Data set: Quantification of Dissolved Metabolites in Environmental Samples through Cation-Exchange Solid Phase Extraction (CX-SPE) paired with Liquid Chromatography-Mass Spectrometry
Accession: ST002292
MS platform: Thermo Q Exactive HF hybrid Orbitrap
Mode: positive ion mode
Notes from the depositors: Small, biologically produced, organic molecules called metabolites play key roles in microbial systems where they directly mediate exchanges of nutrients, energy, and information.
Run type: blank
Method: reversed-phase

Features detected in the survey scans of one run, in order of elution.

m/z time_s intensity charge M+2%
200.178 415 6.8e4 - -
207.558 415 5.6e4 - -
187.045 416 5.5e4 - -
227.128 416 1.5e5 - -
183.989 416 7.3e4 - -
272.186 416 6.4e4 - -
226.180 416 1.0e5 - -
362.170 416 8.5e4 - -
205.086 417 7.0e4 - -
175.076 417 1.4e5 - -
102.027 418 8.6e4 - -
102.092 418 1.6e5 - -
246.170 418 8.4e4 - -
266.248 418 5.3e4 - -
183.989 419 6.6e4 - -
102.028 419 1.1e5 - -
246.243 420 8.6e4 - -
438.083 422 3.9e5 1 11
387.088 422 6.7e4 - -
380.186 422 5.6e4 - -
261.110 422 3.1e5 1 -
239.128 422 2.4e5 1 -
284.186 422 1.5e5 1 -
102.092 423 1.5e5 - -
109.102 423 1.1e5 - -
155.107 423 1.2e5 - -
102.041 423 1.3e5 - -
230.096 424 1.2e5 2 -
157.122 424 6.7e4 - -
280.146 424 6.2e4 - -
222.977 424 5.7e4 - -
191.107 424 8.6e4 - -
209.582 424 5.7e4 - -
229.069 424 8.8e4 - -
297.151 424 5.9e4 - -
233.111 425 2.2e5 - -
102.092 425 1.3e5 - -
411.090 425 5.1e4 - -
299.092 426 9.9e4 - -
350.175 426 9.4e4 - -
101.980 426 5.7e4 - -
361.144 426 8.5e4 - -
414.192 426 7.5e4 - -
278.910 427 8.8e4 - -
101.071 427 5.9e4 - -
201.560 427 7.8e4 - -
225.091 427 5.2e4 - -
199.988 428 2.8e5 - -
188.107 428 1.7e5 - -
260.114 428 1.7e5 - -
284.128 428 7.7e4 - -
295.151 428 6.4e4 - -
199.566 430 1.3e5 - -
178.123 430 1.1e5 - -
140.015 430 8.5e4 - -
203.107 431 1.2e5 - -
186.092 431 1.1e5 - -
226.144 431 5.5e4 - -
336.160 431 2.7e5 1 -
188.543 432 5.8e4 - -
102.092 432 1.5e5 - -
241.086 432 8.2e4 - -
337.144 432 1.4e5 1 -
153.128 432 1.4e5 - -
249.091 432 7.1e4 - -
206.102 432 5.6e4 - -
217.144 432 3.6e5 1 -
169.075 432 2.1e5 2 -
212.165 432 1.8e5 - -
189.589 432 1.7e5 2 -
211.079 432 1.4e5 - -
230.175 432 1.4e5 - -
199.133 432 1.4e5 - -
135.117 432 9.0e4 - -
296.117 432 7.1e4 - -
209.060 433 1.2e5 - -
260.114 433 1.6e5 - -
215.107 433 1.4e5 - -
115.016 434 1.3e5 - -
456.148 434 5.9e4 - -
370.202 434 5.8e4 - -
256.046 434 1.8e5 - -
439.122 434 1.2e5 1 -
421.111 434 8.3e4 - -
271.079 434 7.3e4 - -
101.980 434 5.1e4 - -
188.564 435 3.8e5 - -
183.138 435 8.4e4 - -
186.557 435 5.7e4 - -
364.191 436 2.1e5 1 -
212.033 436 7.7e4 - -
199.988 436 2.9e5 - -
364.155 436 6.5e4 - -
210.092 437 2.4e5 1 -
207.084 437 5.6e4 - -
312.196 437 1.5e5 - -
183.989 437 6.2e4 - -
165.070 437 6.3e4 - -
185.154 438 5.5e4 - -
320.165 438 1.6e5 1 -
229.086 438 1.5e5 - -
184.003 438 1.2e5 - -
181.041 438 8.1e4 - -
223.064 439 2.6e5 - -
102.092 439 1.5e5 - -
227.107 439 7.4e4 - -
216.940 440 5.8e4 - -
139.112 440 1.3e5 - -
157.122 441 1.2e5 - -
177.091 441 1.1e5 - -
269.081 442 5.5e4 - -
251.071 442 6.4e4 - -
307.911 442 7.2e4 - -
225.030 443 1.5e5 - -
220.079 443 1.4e5 - -
182.033 443 7.5e4 - -
102.092 443 1.5e5 - -
123.117 443 5.4e4 - -
183.138 443 1.0e5 - -
216.196 444 5.7e4 - -
106.029 444 9.1e4 - -
183.989 444 5.7e4 - -
194.154 445 3.5e5 1 -
394.165 445 5.5e4 - -
102.028 445 1.0e5 - -
219.102 446 6.8e4 - -
422.197 446 9.0e4 1 -
266.248 447 5.3e4 - -
109.042 447 7.0e4 - -
223.097 448 1.2e5 - -
198.175 448 1.0e5 - -
102.092 448 1.4e5 - -
353.153 448 8.2e4 - -
162.565 448 6.4e4 - -
183.079 449 1.2e5 - -
116.015 449 8.0e4 - -
214.943 449 8.0e4 - -
283.097 449 7.2e4 - -
309.908 449 6.2e4 - -
324.123 449 5.6e4 - -
350.175 449 1.9e5 1 -
181.048 449 1.1e5 - -
183.989 449 5.8e4 - -
325.126 449 5.2e4 - -
94.546 449 1.3e5 - -
102.027 449 8.2e4 - -
111.538 449 5.1e4 - -
218.152 450 3.4e5 1 -
391.332 450 2.0e5 1 -
179.102 450 2.0e5 2 -
197.167 450 1.1e5 - -
235.076 450 9.0e4 - -
271.079 450 6.0e4 - -
124.544 450 3.5e5 - -
259.178 450 2.3e5 1 -
199.615 450 8.2e4 - -
237.196 450 5.3e4 - -
378.170 450 6.4e4 - -
103.532 450 5.9e4 - -
103.032 451 2.2e5 - -
102.092 451 1.5e5 - -
186.091 451 1.1e5 - -
165.068 451 1.1e5 - -
161.096 451 8.9e4 - -
162.985 451 6.3e4 - -
287.160 451 5.6e4 - -
173.096 451 8.4e4 - -
158.154 452 3.5e5 - -
114.018 452 2.1e5 - -
384.181 452 1.9e5 1 -
336.196 452 1.6e5 1 -
334.180 452 8.7e4 - -
177.091 452 3.6e5 1 -
123.046 452 2.3e5 - -
219.102 452 1.0e5 - -
372.160 452 7.0e4 - -
188.564 453 3.9e5 - -
265.123 453 9.1e4 - -
349.144 453 5.4e4 - -
306.149 453 1.0e5 - -
104.532 453 7.6e4 - -
95.044 453 1.5e5 - -
125.082 454 8.2e4 - -
114.559 454 6.6e4 - -
177.128 454 6.2e4 - -
143.011 454 2.5e5 - -
172.170 454 1.0e5 - -
253.086 455 7.6e4 - -
102.041 455 1.0e5 - -
225.094 456 1.5e5 - -
183.989 456 6.4e4 - -
370.202 456 8.6e4 - -
102.028 456 9.7e4 - -
94.547 456 7.9e4 - -
126.006 456 6.4e4 - -
162.547 457 7.6e4 - -
408.181 457 5.6e4 - -
153.993 458 6.3e4 - -
228.196 458 5.7e4 - -
183.140 458 5.1e4 - -
181.090 458 1.6e5 - -
168.010 458 8.4e4 - -
211.985 459 5.4e4 - -
209.077 459 2.3e5 - -
108.081 459 7.7e4 - -
168.050 460 1.9e5 - -
211.116 460 1.2e5 - -
116.053 460 5.5e4 - -
183.989 460 5.2e4 - -
232.528 461 6.4e4 - -
175.535 461 1.6e5 - -
264.047 461 1.0e5 - -
181.015 461 5.9e4 - -
272.186 461 5.3e4 - -
296.038 461 1.8e5 - -
102.092 461 1.7e5 - -
255.011 461 1.5e5 - -
147.035 461 1.5e5 - -
323.047 461 8.9e4 - -
200.586 462 2.8e5 - -
201.043 462 1.6e5 - -
506.111 462 1.5e5 - -
314.090 462 1.4e5 - -
263.580 462 1.4e5 - -
286.095 462 1.2e5 - -
296.000 462 1.1e5 - -
159.025 462 1.1e5 - -
612.652 462 1.0e5 - -
425.598 462 1.0e5 - -
391.065 462 8.8e4 - -
335.026 462 6.0e4 - -
544.119 462 3.4e5 - -
355.613 462 1.6e5 - -
381.133 462 1.5e5 - -
190.560 462 1.5e5 - -
503.093 462 1.3e5 - -
554.099 462 1.2e5 - -
267.601 462 1.2e5 - -
198.046 462 1.2e5 - -
159.560 462 1.1e5 - -
526.145 462 1.1e5 - -
177.552 462 1.1e5 - -
312.943 462 8.3e4 - -
405.085 462 8.2e4 - -
117.734 462 8.0e4 - -
228.102 462 7.8e4 - -
556.096 462 7.6e4 - -
192.057 462 7.3e4 - -
320.052 462 7.1e4 - -
340.067 462 6.1e4 - -
280.993 462 5.3e4 - -
300.092 462 5.1e4 - -
298.042 462 3.8e5 1 -
286.073 462 3.6e5 2 -
501.096 462 3.2e5 - -
381.099 462 3.2e5 - -
317.091 462 3.1e5 - -
450.083 462 2.6e5 - -
210.572 462 2.6e5 - -
489.147 462 2.3e5 - -
341.601 462 2.2e5 - -
195.050 462 2.2e5 - -
329.040 462 2.1e5 - -
453.628 462 1.9e5 - -
382.043 462 1.7e5 - -
283.006 462 1.7e5 - -
342.103 462 1.6e5 - -
212.074 462 1.5e5 - -
553.155 462 1.3e5 - -
152.042 462 1.3e5 - -
261.563 462 1.3e5 - -
384.040 462 1.2e5 - -
382.091 462 1.2e5 - -
217.562 462 1.2e5 - -
91.042 462 9.9e4 - -
303.589 462 9.2e4 - -
197.565 462 9.1e4 - -
118.399 462 9.0e4 - -
185.559 462 8.4e4 - -
91.030 462 8.3e4 - -
356.086 462 7.7e4 - -
356.059 462 6.9e4 - -
357.079 462 6.1e4 - -
210.113 462 6.1e4 - -
160.532 462 5.9e4 - -
272.918 462 5.4e4 - -
724.207 462 3.6e5 1 -
177.055 462 3.2e5 - -
200.045 462 2.8e5 - -
283.074 462 2.7e5 - -
369.102 462 2.2e5 2 -
617.666 462 2.1e5 2 -
288.071 462 2.0e5 - -
119.063 462 1.8e5 - -
222.978 462 1.8e5 - -
323.091 462 1.6e5 - -
200.038 462 1.6e5 - -
252.046 462 1.5e5 - -
330.059 462 1.4e5 - -
354.089 462 1.4e5 - -
347.590 462 1.4e5 - -
343.091 462 1.4e5 - -
348.610 462 1.4e5 - -
316.053 462 1.3e5 - -
462.154 462 1.3e5 2 -
202.043 462 1.3e5 - -
159.027 462 1.3e5 - -
159.011 462 1.3e5 - -
110.520 462 1.3e5 - -
318.556 462 1.2e5 - -
255.102 462 1.1e5 - -
467.657 462 1.0e5 - -
420.082 462 9.7e4 - -
142.000 462 9.6e4 - -
341.017 462 9.3e4 - -
341.616 462 8.8e4 - -
343.014 462 8.7e4 - -
252.973 462 8.5e4 - -
420.631 462 8.5e4 - -
184.540 462 8.3e4 - -
447.347 462 8.0e4 - -
213.859 462 7.6e4 - -
213.797 462 7.4e4 - -
181.075 462 7.4e4 - -
145.170 462 6.7e4 - -
193.974 462 6.1e4 - -
353.127 463 3.4e5 2 -
254.574 463 2.8e5 2 -
255.116 463 2.4e5 - -
315.096 463 2.4e5 - -
281.078 463 2.2e5 2 -
543.126 463 2.1e5 - -
511.627 463 1.9e5 - -
287.071 463 1.9e5 2 -
425.097 463 1.8e5 - -
246.058 463 1.7e5 - -
286.614 463 1.5e5 - -
491.110 463 1.5e5 - -
487.152 463 1.4e5 - -
343.062 463 1.2e5 - -
331.616 463 1.2e5 - -
449.656 463 1.1e5 - -
213.283 463 1.0e5 - -
409.056 463 9.6e4 - -
374.099 463 9.4e4 - -
369.621 463 9.0e4 - -
545.123 463 9.0e4 - -
453.134 463 8.3e4 - -
139.517 463 7.0e4 - -
161.096 463 6.1e4 - -
380.631 463 3.6e5 - -
197.048 463 3.2e5 - -
372.064 463 3.0e5 - -
222.980 463 2.5e5 - -
364.118 463 2.1e5 - -
216.561 463 1.9e5 - -
354.033 463 1.9e5 - -
303.076 463 1.7e5 - -
372.101 463 1.7e5 - -
324.033 463 1.6e5 - -
197.046 463 1.5e5 - -
283.593 463 1.4e5 - -
245.588 463 1.3e5 - -
397.086 463 1.2e5 - -
373.100 463 1.2e5 2 -
213.055 463 1.0e5 - -
583.149 463 9.8e4 - -
198.065 463 8.7e4 - -
341.110 463 8.5e4 - -
293.168 463 8.3e4 - -
384.089 463 7.0e4 - -
211.073 463 6.5e4 - -
334.180 463 6.2e4 - -
378.170 463 5.8e4 - -
180.544 463 2.5e5 - -
345.086 463 2.1e5 - -
295.601 463 1.9e5 - -
168.547 463 1.6e5 - -
444.199 463 1.5e5 - -
170.027 463 1.1e5 - -
278.085 463 9.9e4 - -
275.594 463 9.8e4 - -
371.085 463 9.6e4 - -
198.092 463 5.8e4 - -
180.575 464 3.6e5 - -
348.275 464 2.2e5 - -
404.583 464 1.9e5 - -
277.084 464 8.4e4 - -
195.550 464 8.3e4 - -
153.128 464 6.9e4 - -
237.000 464 2.8e5 - -
209.074 464 1.5e5 - -
113.036 464 1.0e5 - -
386.999 464 1.0e5 - -
388.996 464 6.1e4 - -
181.072 464 3.5e5 2 -
280.023 464 2.5e5 - -
180.573 464 1.6e5 - -
295.227 464 1.1e5 - -
219.101 464 8.8e4 - -
